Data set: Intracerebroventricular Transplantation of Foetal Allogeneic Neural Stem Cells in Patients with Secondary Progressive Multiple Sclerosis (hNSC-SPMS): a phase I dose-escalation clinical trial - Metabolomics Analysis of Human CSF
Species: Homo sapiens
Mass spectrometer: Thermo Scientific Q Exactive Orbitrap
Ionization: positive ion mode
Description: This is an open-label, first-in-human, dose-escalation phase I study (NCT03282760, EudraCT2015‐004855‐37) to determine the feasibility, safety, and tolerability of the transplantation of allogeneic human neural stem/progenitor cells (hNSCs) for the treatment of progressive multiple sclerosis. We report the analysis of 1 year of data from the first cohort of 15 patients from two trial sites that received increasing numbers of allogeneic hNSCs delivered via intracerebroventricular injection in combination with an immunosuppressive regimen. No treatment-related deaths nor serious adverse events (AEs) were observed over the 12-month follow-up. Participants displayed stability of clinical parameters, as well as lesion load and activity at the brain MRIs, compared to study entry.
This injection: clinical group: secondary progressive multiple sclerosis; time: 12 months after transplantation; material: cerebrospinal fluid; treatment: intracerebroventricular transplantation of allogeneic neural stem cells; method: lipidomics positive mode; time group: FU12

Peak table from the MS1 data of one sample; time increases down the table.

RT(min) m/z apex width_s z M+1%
2.09 542.1021 8.7e4 9 - -
2.11 674.4618 1.7e5 5 - -
2.11 166.0514 5.8e4 12 - -
2.13 724.4081 2.2e5 6 - -
2.13 412.3885 1.7e5 9 - -
2.13 819.2362 1.7e5 9 - -
2.13 257.2666 1.6e5 21 - -
2.13 597.1145 1.1e5 31 - -
2.13 173.1285 8.6e4 93 - -
2.13 265.1675 8.5e4 14 - -
2.13 297.2783 8.1e4 6 - -
2.13 341.3052 7.1e4 35 - -
2.13 228.1594 6.8e4 58 - -
2.13 473.2652 6.0e4 10 - -
2.16 418.1242 3.1e5 14 - -
2.16 553.8159 2.4e5 10 - -
2.16 551.1661 2.2e5 5 - -
2.16 612.2169 2.1e5 6 1 41
2.16 778.2098 1.8e5 6 - -
2.16 619.1405 1.4e5 7 - -
2.16 573.1468 1.4e5 7 - -
2.16 611.2395 1.3e5 9 - -
2.16 371.9027 1.2e5 9 - -
2.16 327.0567 1.2e5 6 - -
2.16 339.0386 1.2e5 9 - -
2.16 269.9775 1.2e5 11 - -
2.16 319.2995 1.0e5 9 - -
2.16 230.9979 8.8e4 9 - -
2.16 208.0354 7.9e4 9 - -
2.16 169.1696 6.3e4 10 - -
2.18 281.0423 3.0e5 6 - -
2.18 563.1652 1.6e5 10 - -
2.18 267.9980 1.3e5 10 - -
2.18 329.0356 1.2e5 7 - -
2.18 610.2386 1.2e5 10 - -
2.18 342.0544 9.4e4 14 - -
2.18 626.2319 7.7e4 9 - -
2.18 450.3401 7.5e4 10 - -
2.18 325.0761 7.3e4 11 - -
2.18 283.0392 6.8e4 9 - -
2.18 371.8450 6.0e4 10 - -
2.20 563.0749 2.4e5 5 - -
2.20 265.2524 1.7e5 16 - -
2.20 491.0357 1.3e5 5 - -
2.20 572.1487 1.2e5 5 - -
2.20 507.0655 1.2e5 7 - -
2.20 203.0762 5.1e4 11 - -
2.22 655.1943 3.1e5 5 1 65
2.22 613.1445 2.8e5 9 - -
2.22 475.0024 2.0e5 7 - -
2.22 304.2610 6.0e4 5 - -
2.24 685.1873 2.2e5 4 - -
2.24 730.2445 2.1e5 5 - -
2.24 644.1877 1.5e5 7 - -
2.28 522.2041 3.2e5 5 - -
2.28 238.0778 2.7e5 6 - -
2.28 508.1900 2.0e5 5 - -
2.28 181.0710 1.9e5 6 - -
2.28 506.0873 1.8e5 17 - -
2.28 239.0760 1.8e5 6 - -
2.28 163.0603 1.2e5 10 - -
2.28 311.0977 9.4e4 9 - -
2.28 521.1172 9.1e4 7 - -
2.28 598.1143 6.6e4 16 - -
2.30 545.0799 1.9e5 7 - -
2.30 360.3234 1.5e5 5 - -
2.30 321.3151 1.3e5 5 - -
2.30 709.1461 1.1e5 11 - -
2.30 444.3797 7.8e4 7 - -
2.32 688.1598 2.7e5 10 - -
2.32 324.9857 1.1e5 14 - -
2.32 171.1128 4.1e4 45 - -
2.34 326.9644 3.0e5 7 - -
2.34 606.1797 2.5e5 7 - -
2.34 947.2347 2.5e5 6 1 74
2.34 561.0979 2.5e5 5 1 43
2.34 491.1251 2.3e5 6 - -
2.34 607.1747 1.9e5 6 - -
2.34 382.0437 1.9e5 11 1 32
2.34 475.1850 1.8e5 7 - -
2.34 419.0853 1.8e5 6 - -
2.34 567.1173 1.7e5 7 - -
2.34 627.1610 1.7e5 6 - -
2.34 695.0939 1.6e5 9 1 66
2.34 655.1026 1.5e5 5 - -
2.34 433.0479 1.4e5 9 - -
2.34 526.1385 1.3e5 7 - -
2.34 450.1646 1.1e5 7 - -
2.34 586.1498 1.0e5 16 - -
2.34 433.0833 9.9e4 12 - -
2.34 361.0069 7.7e4 6 - -
2.34 408.1169 6.3e4 50 - -
2.34 461.1328 4.6e4 7 - -
2.36 344.9764 1.4e5 6 - -
2.36 415.3411 1.1e5 7 - -
2.36 363.2528 6.5e4 9 - -
2.38 655.1315 2.5e5 7 - -
2.38 628.6379 1.4e5 6 - -
2.38 657.1275 1.2e5 9 - -
2.38 698.2732 1.1e5 5 - -
2.38 627.7635 9.6e4 9 - -
2.38 686.2362 8.8e4 5 - -
2.38 392.1078 8.5e4 7 - -
2.38 685.2564 7.3e4 9 - -
2.40 781.1888 1.4e5 5 - -
2.42 684.2582 8.0e4 9 - -
2.42 334.3101 8.0e4 9 - -
2.44 718.2074 7.4e4 5 - -
2.44 251.2005 3.8e4 73 - -
2.46 381.2974 8.4e4 5 - -
2.49 551.1650 3.2e5 6 1 50
2.49 655.1680 9.3e4 6 - -
2.49 583.2062 7.4e4 9 - -
2.49 329.0068 4.7e4 27 - -
2.51 336.3258 2.9e5 8 1 23
2.51 507.1566 1.5e5 8 - -
2.51 505.1052 1.3e5 10 1 39
2.51 563.1646 7.9e4 6 - -
2.51 319.2993 5.4e4 8 - -
2.51 305.1100 3.2e4 54 - -
2.53 563.0741 2.8e5 8 1 48
2.53 475.0031 2.6e5 8 1 39
2.53 716.2281 2.4e5 9 1 69
2.53 579.1052 2.4e5 10 - -
2.53 429.2400 2.2e5 11 1 20
2.53 658.2042 1.8e5 6 - -
2.53 651.1019 1.7e5 4 - -
2.53 447.3466 1.4e5 9 - -
2.53 507.0660 1.3e5 6 - -
2.53 491.0348 1.1e5 8 - -
2.53 579.1958 1.1e5 8 - -
2.53 581.1025 9.7e4 8 - -
2.53 695.1375 9.4e4 9 - -
2.53 580.1964 7.9e4 5 - -
2.53 639.1608 7.5e4 6 - -
2.53 660.2032 7.1e4 8 - -
2.53 700.2519 6.4e4 8 - -
2.53 337.0750 3.4e4 24 - -
2.55 685.1866 2.6e5 6 - -
2.55 436.3420 2.3e5 10 1 29
2.55 686.1864 2.2e5 8 1 68
2.55 251.1278 1.2e5 15 - -
2.55 261.1483 1.0e5 9 - -
2.55 772.2903 9.2e4 5 - -
2.55 651.1446 8.3e4 6 - -
2.55 492.4048 8.1e4 9 - -
2.55 454.2927 7.1e4 8 - -
2.55 840.1558 6.4e4 11 - -
2.55 478.1775 3.9e4 5 - -
2.57 259.1904 7.5e4 9 - -
2.57 464.3732 4.7e4 17 - -
2.57 495.2698 4.5e4 10 - -
2.57 169.1336 3.6e4 77 - -
2.61 508.1900 7.5e4 20 1 41
2.61 852.2272 4.2e4 6 - -
2.63 312.3260 5.9e4 10 - -
2.63 634.1492 3.0e4 9 - -
2.63 155.1180 2.7e4 47 - -
2.66 360.3237 3.2e5 8 1 24
2.66 321.3153 1.3e5 8 - -
2.66 669.1552 1.0e5 6 1 56
2.66 647.1651 6.1e4 5 - -
2.66 396.3949 5.6e4 9 - -
2.66 670.2426 5.3e4 14 - -
2.66 672.2180 4.7e4 26 - -
2.66 420.3321 2.8e4 43 - -
2.66 271.2268 2.4e4 97 - -
2.68 631.1938 3.1e5 34 1 36
2.68 758.5693 2.0e5 4 - -
2.68 782.5691 1.0e5 5 - -
2.68 368.4252 4.7e4 14 - -
2.68 204.9936 2.1e4 10 - -
2.70 419.3156 1.5e5 12 1 29
2.70 781.1889 1.3e5 8 1 68
2.70 521.1835 4.4e4 38 - -
2.70 389.0154 2.5e4 35 - -
2.70 441.2970 2.4e4 5 - -
2.70 168.1132 2.3e4 29 - -
2.70 297.2426 1.8e4 17 - -
2.70 496.4208 1.7e4 9 - -
2.72 780.1900 8.5e4 9 - -
2.72 784.5845 4.3e4 8 - -
2.72 821.2161 3.2e4 5 - -
2.72 477.3688 2.9e4 7 - -
2.72 399.3469 2.0e4 25 - -
2.74 262.9818 4.2e4 53 - -
2.74 598.2001 2.8e4 22 - -
2.74 206.1752 2.8e4 40 - -
2.74 614.1645 2.6e4 14 - -
2.74 203.0933 1.9e4 12 - -
2.76 366.3733 1.2e5 12 1 30
2.76 745.1535 5.1e4 12 1 62
2.76 433.3315 3.9e4 12 - -
2.76 208.1334 2.0e4 25 - -
2.76 452.3947 1.8e4 16 - -
2.79 803.2065 5.5e4 9 1 71
2.79 584.2055 2.6e4 10 - -
2.81 891.2774 2.9e5 7 1 79
2.81 716.2290 2.5e5 5 1 66
2.81 850.2508 2.0e5 7 1 78
2.81 757.2555 1.5e5 5 1 68
2.81 701.5587 4.9e4 8 - -
2.83 953.2237 4.1e4 9 - -
2.83 954.2240 4.0e4 5 - -
2.83 273.1673 3.4e4 49 - -
2.83 199.1443 2.0e4 12 - -
2.83 226.1439 1.9e4 17 - -
2.85 447.3470 2.0e5 9 1 31
2.85 505.4002 6.3e4 9 - -
2.85 912.1968 3.7e4 10 1 92
2.85 340.3577 3.6e4 8 - -
2.85 469.3291 3.1e4 5 - -
2.85 519.3436 2.9e4 46 - -
2.85 459.2855 2.5e4 46 - -
2.85 570.4580 2.0e4 16 - -
2.85 170.1653 1.8e4 18 - -
2.87 473.2649 7.3e4 65 - -
2.87 247.1666 3.8e4 70 - -
2.87 445.2335 2.2e4 10 - -
2.89 685.1853 5.2e4 5 - -
2.89 425.3627 3.0e4 8 - -
2.92 703.5753 6.2e4 5 - -
2.92 655.1942 3.9e4 7 - -
2.94 721.5068 2.2e5 8 - -
2.94 806.5692 6.6e4 8 - -
2.94 183.0105 3.0e4 48 - -
2.94 188.1282 1.9e4 21 - -
2.96 782.5692 2.0e5 7 1 51
2.96 223.1212 3.4e4 51 - -
2.96 222.1242 3.3e4 53 - -
2.96 468.3899 2.1e4 37 - -
2.96 610.1840 1.9e4 18 - -
2.98 758.5692 3.2e5 7 1 46
2.98 206.0276 3.6e4 43 - -
2.98 808.5842 2.9e4 5 - -
2.98 551.6324 2.9e4 5 - -
2.98 242.1237 2.9e4 48 - -
2.98 186.0858 2.6e4 38 - -
2.98 474.2682 2.1e4 22 - -
3.00 394.3460 4.9e4 7 - -
3.00 162.0666 2.3e4 26 - -
3.00 241.0262 1.9e4 14 - -
3.02 199.9993 2.8e5 51 - -
3.02 246.1372 1.7e5 67 - -
3.02 221.0873 5.3e4 48 - -
3.02 325.0234 3.1e4 40 - -
3.02 226.1092 2.9e4 37 - -
3.02 198.9892 2.5e4 16 - -
3.02 348.1237 2.5e4 25 - -
3.02 163.0636 2.4e4 30 - -
3.02 300.0242 2.3e4 23 - -
3.02 404.9931 1.9e4 7 - -
3.05 241.0859 1.6e5 81 - -
3.05 326.0937 1.3e5 34 1 30
3.05 760.5844 1.3e5 7 1 46
3.05 367.0704 8.7e4 35 - -
3.05 142.0350 6.4e4 52 - -
3.05 201.0630 5.2e4 42 - -
3.05 361.0416 3.5e4 33 - -
3.05 305.0752 3.2e4 29 - -
3.05 166.0515 3.2e4 44 - -
3.05 319.0917 3.2e4 33 - -
3.05 304.0789 3.1e4 31 - -
3.05 222.0051 2.7e4 37 - -
3.05 187.0565 2.7e4 34 - -
3.05 266.1713 2.4e4 27 - -
3.05 325.0596 2.0e4 12 - -
3.05 148.1333 1.7e4 9 - -
3.07 245.1411 1.8e5 40 - -
3.07 263.1342 1.2e5 61 - -
3.07 322.9901 4.5e4 31 - -
3.07 323.0771 2.5e4 37 - -
3.07 319.0176 2.5e4 20 - -
3.07 358.0491 2.1e4 20 - -
3.09 201.0973 5.9e4 46 - -
3.09 786.5999 4.4e4 7 - -
3.09 160.0168 3.9e4 54 - -
3.09 285.0666 3.6e4 35 - -
3.09 284.0466 2.8e4 40 - -
3.09 180.9785 2.5e4 26 - -
3.09 369.0674 2.2e4 25 - -
3.09 284.0831 2.1e4 12 - -
3.09 183.0481 2.1e4 22 - -
3.09 175.9854 2.1e4 35 - -
3.09 182.0664 2.0e4 13 - -
3.11 221.1235 2.4e5 71 - -
3.11 177.0436 1.4e5 48 - -
3.11 218.1066 1.1e5 48 - -
3.11 158.0127 8.0e4 63 - -
3.11 241.0361 7.9e4 37 - -
3.11 260.1536 7.5e4 51 - -
3.11 301.0448 7.3e4 38 - -
3.11 303.1140 5.4e4 31 - -
3.11 383.0477 5.2e4 35 - -
3.11 181.0146 5.1e4 55 - -
3.11 241.1227 4.3e4 43 - -
3.11 176.9832 4.2e4 46 - -
3.11 279.1118 4.1e4 48 - -
3.11 228.0829 3.8e4 38 - -
3.11 141.9835 3.7e4 52 - -
3.11 219.0542 3.3e4 47 - -
3.11 282.0136 2.7e4 22 - -
3.11 317.0222 2.6e4 23 - -
3.11 360.0440 2.4e4 31 - -
3.11 240.9865 2.3e4 25 - -
3.11 161.0145 2.2e4 31 - -
3.11 247.1402 2.2e4 17 - -
3.11 227.0562 2.1e4 25 - -
3.11 187.0829 2.0e4 23 - -
3.11 358.0665 1.8e4 8 - -
3.13 361.1022 1.9e5 39 1 27
3.13 303.0778 1.0e5 35 - -
3.13 261.1550 6.9e4 46 - -
3.13 179.0766 5.5e4 50 - -
3.13 177.0800 5.2e4 47 - -
3.13 244.1146 4.4e4 47 - -
3.13 202.1290 4.3e4 39 - -
3.13 216.0909 4.3e4 48 - -
3.13 219.1443 3.3e4 48 - -
3.13 522.5976 2.9e4 5 - -
3.13 238.0612 2.2e4 26 - -
3.13 217.0750 2.1e4 27 - -
3.15 342.0714 9.4e4 37 - -
3.15 200.9967 7.3e4 74 - -
3.15 220.0945 5.9e4 47 - -
3.15 377.0798 2.9e4 33 - -
3.15 368.0718 2.8e4 29 - -
3.15 614.5723 2.8e4 5 - -
3.15 246.1438 2.6e4 43 - -
3.15 389.1509 2.1e4 22 - -
3.15 224.0980 1.8e4 7 - -
3.18 263.1453 1.4e5 48 - -
3.18 750.5585 1.2e5 9 1 49
3.18 140.9858 6.8e4 56 - -
3.18 158.0490 5.5e4 47 - -
3.18 185.0859 5.2e4 48 - -
3.18 260.0808 5.0e4 46 - -
3.18 221.1599 4.1e4 39 - -
3.18 199.0756 4.0e4 50 - -
3.18 205.0672 2.9e4 40 - -
3.18 160.1333 2.1e4 18 - -
3.20 721.5070 2.9e5 8 1 49
3.20 680.4807 7.2e4 8 - -
3.20 764.5740 5.7e4 7 - -
3.20 200.0959 4.8e4 50 - -
3.20 261.1204 4.4e4 47 - -
3.20 244.0608 4.0e4 43 - -
3.20 217.1113 3.2e4 47 - -
3.20 220.0277 2.7e4 55 - -
3.22 319.0554 7.2e4 37 - -
3.22 512.5041 7.2e4 8 - -
3.22 219.1270 3.5e4 44 - -
3.22 346.1012 3.1e4 34 - -
3.22 303.0526 2.4e4 23 - -
3.22 161.0408 2.4e4 27 - -
3.22 344.1044 2.0e4 16 - -
3.22 237.0646 1.9e4 23 - -
3.24 550.6289 1.3e5 8 1 39
3.24 247.1140 8.2e4 43 - -
3.24 175.0643 6.5e4 47 - -
3.24 266.1449 3.8e4 43 - -
3.24 348.0990 3.3e4 34 - -
3.24 203.0340 3.0e4 39 - -
3.24 321.0802 2.0e4 20 - -
3.24 198.0802 2.0e4 22 - -
3.26 199.0013 1.9e5 86 - -
3.26 219.0303 1.7e5 52 - -
3.26 980.2781 9.4e4 7 1 97
3.26 159.0328 8.8e4 46 - -
3.26 1021.3046 8.5e4 8 1 99
3.26 345.0997 7.7e4 39 - -
3.26 184.0569 4.9e4 43 - -
3.26 279.1844 4.1e4 48 - -
3.26 201.1085 3.0e4 47 - -
3.26 258.1380 2.9e4 38 - -
3.26 200.0345 2.8e4 39 - -
3.26 364.0767 2.3e4 22 - -
3.26 236.0727 2.1e4 25 - -
3.26 176.0232 1.8e4 8 - -
3.29 203.0880 2.0e5 44 - -
3.29 279.1481 2.0e5 50 1 13
3.29 183.0617 6.8e4 52 - -
3.29 237.1011 5.0e4 57 - -
3.29 361.0775 2.8e4 35 - -
3.29 247.0889 1.8e4 10 - -
3.31 1095.3236 1.2e5 7 1 110
3.31 1057.2963 9.8e4 5 - -
3.31 540.5353 8.2e4 8 - -
3.31 218.0324 7.6e4 50 - -
3.31 204.0902 6.8e4 50 - -
3.31 219.0655 4.9e4 46 - -
3.31 205.0858 4.6e4 59 - -
3.31 261.1307 3.2e4 63 - -
3.31 206.1138 2.0e4 26 - -
3.33 1054.2972 1.6e5 7 1 103
3.33 237.1376 6.4e4 48 - -
3.35 1169.3425 1.3e5 5 1 106
3.35 579.5348 8.8e4 7 - -
3.35 614.5718 7.7e4 7 - -
3.35 279.1231 2.8e4 47 - -
